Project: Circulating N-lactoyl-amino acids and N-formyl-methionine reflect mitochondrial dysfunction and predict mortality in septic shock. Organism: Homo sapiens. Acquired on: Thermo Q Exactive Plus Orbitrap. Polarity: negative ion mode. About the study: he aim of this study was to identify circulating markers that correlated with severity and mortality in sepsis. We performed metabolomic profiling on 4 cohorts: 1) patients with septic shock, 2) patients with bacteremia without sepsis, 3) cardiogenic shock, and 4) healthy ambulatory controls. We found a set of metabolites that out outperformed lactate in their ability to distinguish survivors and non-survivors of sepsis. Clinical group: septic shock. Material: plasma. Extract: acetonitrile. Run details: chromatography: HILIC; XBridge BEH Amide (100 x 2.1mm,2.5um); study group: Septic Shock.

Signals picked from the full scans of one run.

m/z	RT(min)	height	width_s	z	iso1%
156.023	6.79	7.8e4	8	-	-
219.015	6.79	7.6e4	9	-	-
315.050	6.79	7.4e4	9	-	-
83.025	6.81	7.9e5	44	-	-
411.032	6.81	2.5e5	12	-	-
307.079	6.81	1.5e5	4	-	-
337.040	6.81	1.5e5	12	-	-
331.079	6.81	1.1e5	5	-	-
130.087	6.81	1.0e5	118	-	-
189.004	6.81	7.1e4	11	-	-
957.177	6.81	6.4e4	9	-	-
294.993	6.83	1.1e6	14	1	6
87.009	6.83	8.3e5	7	1	5
293.997	6.83	2.8e5	12	-	-
348.999	6.83	1.6e5	21	-	-
372.970	6.83	1.5e5	9	-	-
217.016	6.83	1.4e5	8	-	-
154.999	6.83	1.3e5	20	-	-
126.905	6.83	1.1e5	157	-	-
266.089	6.83	9.5e4	7	-	-
250.987	6.83	8.6e4	18	-	-
272.071	6.83	6.8e4	8	-	-
483.110	6.83	6.7e4	8	-	-
91.030	6.85	2.3e5	8	1	12
433.014	6.85	1.7e5	20	-	-
305.063	6.85	1.6e5	5	-	-
118.942	6.85	1.3e5	74	-	-
385.007	6.85	7.4e4	12	-	-
741.074	6.85	7.3e4	12	-	-
191.034	6.87	1.6e5	20	-	-
190.989	6.87	1.6e5	13	-	-
665.085	6.87	1.1e5	18	1	34
87.009	6.89	7.5e5	20	-	-
449.153	6.89	5.5e5	5	1	22
158.989	6.89	6.7e4	54	-	-
191.011	6.91	7.1e5	20	-	-
73.030	6.91	5.5e5	19	-	-
627.139	6.91	1.2e5	18	-	-
427.008	6.91	8.7e4	11	-	-
392.132	6.91	7.3e4	5	-	-
147.030	6.93	9.2e5	80	1	6
136.033	6.95	5.1e5	11	-	-
196.976	6.95	1.5e5	7	-	-
143.916	6.95	1.3e5	73	-	-
74.025	6.95	1.3e5	92	-	-
143.108	6.95	8.6e4	250	-	-
335.047	6.99	3.8e5	25	1	13
94.981	6.99	3.8e5	5	-	-
146.046	6.99	1.6e5	26	-	-
114.936	6.99	6.3e4	23	-	-
190.930	7.01	2.2e5	18	-	-
88.041	7.01	2.1e5	163	-	-
351.022	7.01	1.6e5	24	-	-
357.029	7.01	1.4e5	29	-	-
448.989	7.01	1.1e5	22	-	-
455.007	7.01	6.9e4	67	-	-
103.004	7.01	6.2e4	114	-	-
373.003	7.03	9.8e4	37	-	-
73.030	7.07	5.1e5	11	-	-
166.015	7.07	9.8e4	77	-	-
342.000	7.09	4.7e5	29	1	13
103.040	7.09	4.7e5	10	-	-
260.998	7.09	1.5e5	17	-	-
190.991	7.09	7.2e4	11	-	-
119.035	7.11	6.3e5	62	-	-
320.062	7.11	1.6e5	5	-	-
503.162	7.11	1.3e5	6	-	-
213.002	7.11	7.9e4	74	-	-
191.011	7.13	4.6e5	25	-	-
411.043	7.13	9.8e4	118	-	-
349.089	7.13	9.7e4	6	-	-
120.012	7.17	1.2e5	26	-	-
723.708	7.17	7.5e4	10	2	83
283.035	7.17	7.5e4	10	-	-
191.013	7.19	2.6e5	19	-	-
243.042	7.19	2.3e5	14	1	10
146.046	7.19	1.6e5	105	-	-
319.037	7.21	6.2e4	15	-	-
191.108	7.23	1.2e5	11	-	-
136.033	7.25	6.0e5	96	-	-
78.959	7.25	6.0e5	32	-	-
115.004	7.25	2.6e5	33	-	-
344.004	7.25	1.4e5	26	-	-
722.707	7.25	6.9e4	11	2	71
75.009	7.27	2.6e5	28	-	-
200.945	7.29	8.0e4	71	-	-
174.041	7.31	6.6e4	190	-	-
94.981	7.38	4.4e5	24	-	-
129.019	7.38	3.2e5	8	-	-
145.014	7.40	7.0e4	139	-	-
73.030	7.42	5.3e5	14	-	-
145.062	7.42	2.7e5	6	-	-
190.933	7.44	7.4e4	8	-	-
191.110	7.44	7.2e4	14	-	-
129.019	7.52	2.7e5	10	-	-
216.919	7.54	8.0e4	104	-	-
172.958	7.56	1.0e6	20	-	-
201.136	7.56	4.0e5	11	1	11
115.004	7.56	2.4e5	71	-	-
100.986	7.56	1.9e5	331	-	-
122.025	7.56	9.3e4	252	-	-
96.960	7.59	7.3e5	104	-	-
94.981	7.59	5.1e5	13	-	-
204.971	7.61	1.1e5	64	-	-
142.996	7.65	6.5e4	79	-	-
129.019	7.67	2.6e5	114	-	-
433.026	7.69	6.2e4	93	-	-
220.945	7.71	1.2e5	64	-	-
282.958	7.82	1.9e5	47	-	-
114.980	7.82	8.8e4	156	-	-
276.950	7.82	7.0e4	52	-	-
155.002	7.84	1.2e6	27	-	-
78.959	7.84	6.6e5	32	-	-
246.981	7.84	1.6e5	63	-	-
196.983	7.84	6.6e4	80	-	-
200.955	7.84	6.2e4	52	-	-
262.955	7.86	1.2e5	60	-	-
380.935	7.86	8.2e4	48	-	-
314.906	7.86	8.1e4	44	-	-
298.932	7.88	1.8e5	52	-	-
118.952	7.88	6.3e4	59	-	-
191.013	7.90	1.7e5	28	-	-
191.108	7.90	6.1e4	10	-	-
260.976	7.92	2.4e5	54	-	-
194.946	7.95	1.5e5	319	-	-
364.961	7.95	6.7e4	51	-	-
116.929	7.97	6.3e5	97	-	-
252.924	7.97	8.7e4	38	-	-
213.086	8.05	1.6e5	9	-	-
277.089	8.05	7.0e4	14	-	-
375.067	8.05	6.1e4	10	-	-
255.108	8.07	3.2e5	14	1	11
305.048	8.07	1.8e5	21	-	-
293.063	8.07	1.6e5	14	-	-
271.081	8.07	1.3e5	15	-	-
165.040	8.09	3.1e5	112	-	-
195.086	8.09	1.1e5	12	-	-
251.041	8.09	7.4e4	21	-	-
195.051	8.11	7.6e5	108	-	-
94.981	8.13	6.1e5	70	-	-
155.046	8.13	1.3e5	47	-	-
118.051	8.13	9.1e4	26	-	-
72.993	8.15	9.7e4	497	-	-
299.170	8.15	8.4e4	17	-	-
341.192	8.15	6.6e4	10	-	-
154.062	8.17	6.1e5	23	1	9
159.114	8.17	3.9e5	10	1	8
265.057	8.17	3.4e5	16	1	6
185.091	8.17	1.8e5	15	-	-
193.035	8.17	8.8e4	85	-	-
104.036	8.17	7.5e4	64	-	-
196.054	8.17	6.1e4	83	1	24
155.002	8.19	1.3e6	29	-	-
146.102	8.19	7.9e5	12	1	3
319.063	8.19	7.8e5	15	1	8
189.125	8.19	2.9e5	11	1	12
182.032	8.19	2.8e5	94	-	-
227.101	8.19	2.6e5	25	1	10
313.186	8.19	1.9e5	15	1	14
132.086	8.19	1.7e5	18	-	-
167.021	8.19	1.3e5	90	-	-
131.046	8.19	1.0e5	74	-	-
313.089	8.19	1.0e5	12	-	-
243.075	8.19	9.4e4	13	-	-
267.094	8.19	9.1e4	13	-	-
281.031	8.19	7.9e4	16	-	-
107.046	8.19	6.5e4	58	-	-
135.030	8.21	6.4e5	104	-	-
216.928	8.21	2.0e5	311	-	-
347.060	8.21	1.1e5	18	-	-
145.103	8.21	6.1e4	12	-	-
232.925	8.23	1.6e5	56	-	-
103.040	8.28	4.5e5	84	-	-
385.017	8.28	7.2e4	20	-	-
176.936	8.50	6.5e4	319	-	-
155.002	8.53	1.3e6	10	-	-
173.130	8.59	2.9e5	11	1	10
126.017	8.59	8.9e4	286	-	-
75.009	8.61	2.7e5	76	-	-
155.002	8.65	1.4e6	6	-	-
190.930	8.67	6.1e4	11	-	-
78.959	8.71	6.7e5	184	-	-
191.108	8.75	7.3e4	14	-	-
74.025	8.82	9.6e4	34	-	-
191.011	8.86	1.7e5	77	-	-
155.002	8.88	1.3e6	14	-	-
112.040	8.88	3.1e5	120	-	-
344.013	8.90	9.1e4	61	-	-
190.018	8.92	1.5e5	135	-	-
344.017	8.94	1.4e5	64	-	-
190.036	8.96	4.4e5	90	1	9
88.988	8.96	4.2e5	126	-	-
87.009	8.96	3.1e5	8	-	-
342.000	8.99	1.3e6	61	1	10
116.929	8.99	6.3e5	18	-	-
75.009	8.99	2.9e5	10	-	-
294.994	8.99	2.7e5	64	-	-
74.025	8.99	8.3e4	13	-	-
710.979	8.99	6.3e4	45	-	-
191.013	9.05	1.6e5	50	-	-
